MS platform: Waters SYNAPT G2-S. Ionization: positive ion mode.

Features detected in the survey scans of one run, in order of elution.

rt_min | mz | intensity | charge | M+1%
0.40 | 411.012 | 4.6e2 | 1 | 17
0.40 | 102.012 | 2.4e2 | - | -
0.40 | 104.008 | 2.2e2 | - | -
0.41 | 126.970 | 2.5e2 | - | -
0.41 | 115.956 | 2.9e2 | - | -
0.42 | 141.957 | 3.2e2 | - | -
0.42 | 131.929 | 3.7e2 | - | -
0.43 | 125.985 | 2.6e2 | - | -
0.48 | 437.470 | 3.3e2 | - | -
0.48 | 171.147 | 2.2e2 | - | -
0.49 | 125.986 | 2.3e2 | - | -
0.50 | 279.087 | 2.6e2 | - | -
0.53 | 214.916 | 2.2e2 | - | -
0.53 | 437.469 | 2.7e2 | - | -
0.55 | 137.986 | 4.3e2 | - | -
0.56 | 279.090 | 3.5e2 | - | -
0.58 | 113.963 | 4.4e2 | - | -
0.58 | 131.929 | 4.4e2 | - | -
0.58 | 437.472 | 3.8e2 | - | -
0.61 | 97.968 | 3.6e2 | - | -
0.61 | 437.468 | 2.6e2 | - | -
0.63 | 125.986 | 3.0e2 | - | -
0.63 | 104.008 | 2.2e2 | - | -
0.65 | 126.970 | 2.6e2 | - | -
0.65 | 141.958 | 2.7e2 | - | -
0.69 | 137.986 | 3.5e2 | - | -
0.70 | 411.016 | 4.0e2 | - | -
0.71 | 410.020 | 2.3e2 | - | -
0.71 | 131.928 | 2.7e2 | - | -
0.72 | 235.166 | 2.7e2 | - | -
0.72 | 411.515 | 2.2e2 | - | -
0.73 | 428.033 | 2.2e2 | - | -
0.73 | 113.963 | 4.4e2 | - | -
0.73 | 125.986 | 2.3e2 | - | -
0.74 | 137.987 | 3.2e2 | - | -
0.76 | 437.474 | 3.1e2 | - | -
0.77 | 125.986 | 2.9e2 | - | -
0.82 | 279.091 | 3.4e2 | - | -
0.82 | 115.957 | 2.4e2 | - | -
0.85 | 437.470 | 2.2e2 | - | -
0.85 | 396.538 | 2.2e2 | - | -
0.86 | 104.008 | 2.9e2 | - | -
0.86 | 358.994 | 2.9e2 | - | -
0.87 | 279.091 | 4.6e2 | - | -
0.93 | 136.061 | 2.6e2 | - | -
0.93 | 448.492 | 2.1e2 | - | -
0.97 | 279.091 | 3.2e2 | - | -
0.98 | 204.886 | 2.1e2 | - | -
0.99 | 238.880 | 2.3e2 | - | -
0.99 | 115.957 | 2.5e2 | - | -
1.00 | 125.985 | 4.6e2 | - | -
1.00 | 198.938 | 2.8e2 | - | -
1.00 | 236.831 | 2.6e2 | - | -
1.00 | 127.978 | 2.6e2 | - | -
1.00 | 90.903 | 2.2e2 | - | -
1.00 | 139.923 | 2.1e2 | - | -
1.00 | 171.148 | 2.8e2 | - | -
1.00 | 139.987 | 4.6e2 | - | -
1.00 | 127.980 | 3.9e2 | - | -
1.00 | 105.963 | 2.5e2 | - | -
1.00 | 141.981 | 2.2e2 | - | -
1.01 | 110.008 | 3.1e2 | - | -
1.01 | 410.019 | 2.3e2 | - | -
1.01 | 100.957 | 2.3e2 | - | -
1.01 | 82.013 | 2.2e2 | - | -
1.02 | 220.859 | 2.7e2 | - | -
1.02 | 104.008 | 3.0e2 | - | -
1.02 | 437.471 | 2.3e2 | - | -
1.03 | 102.013 | 2.2e2 | - | -
1.04 | 139.989 | 2.4e2 | - | -
1.05 | 104.008 | 2.2e2 | - | -
1.08 | 278.891 | 2.2e2 | - | -
1.08 | 80.947 | 4.0e2 | - | -
1.09 | 220.932 | 3.2e2 | - | -
1.09 | 362.921 | 3.8e2 | - | -
1.09 | 430.907 | 3.6e2 | - | -
1.09 | 420.882 | 3.0e2 | - | -
1.14 | 396.540 | 2.5e2 | - | -
1.15 | 115.956 | 2.2e2 | - | -
1.15 | 97.968 | 4.4e2 | - | -
1.16 | 104.008 | 2.6e2 | - | -
1.16 | 125.986 | 3.7e2 | - | -
1.16 | 141.957 | 2.6e2 | - | -
1.18 | 279.090 | 3.3e2 | - | -
1.20 | 136.060 | 2.7e2 | - | -
1.20 | 410.018 | 2.2e2 | - | -
1.20 | 137.986 | 5.0e2 | - | -
1.20 | 104.009 | 2.4e2 | - | -
1.22 | 115.956 | 3.5e2 | - | -
1.22 | 125.985 | 2.6e2 | - | -
1.22 | 97.969 | 3.6e2 | - | -
1.22 | 171.147 | 2.8e2 | - | -
1.23 | 396.540 | 2.2e2 | - | -
1.25 | 72.937 | 2.7e2 | - | -
1.25 | 126.971 | 2.4e2 | - | -
1.28 | 102.012 | 3.3e2 | - | -
1.29 | 428.031 | 2.5e2 | - | -
1.31 | 125.985 | 3.1e2 | - | -
1.31 | 410.021 | 2.3e2 | - | -
1.32 | 396.540 | 2.2e2 | - | -
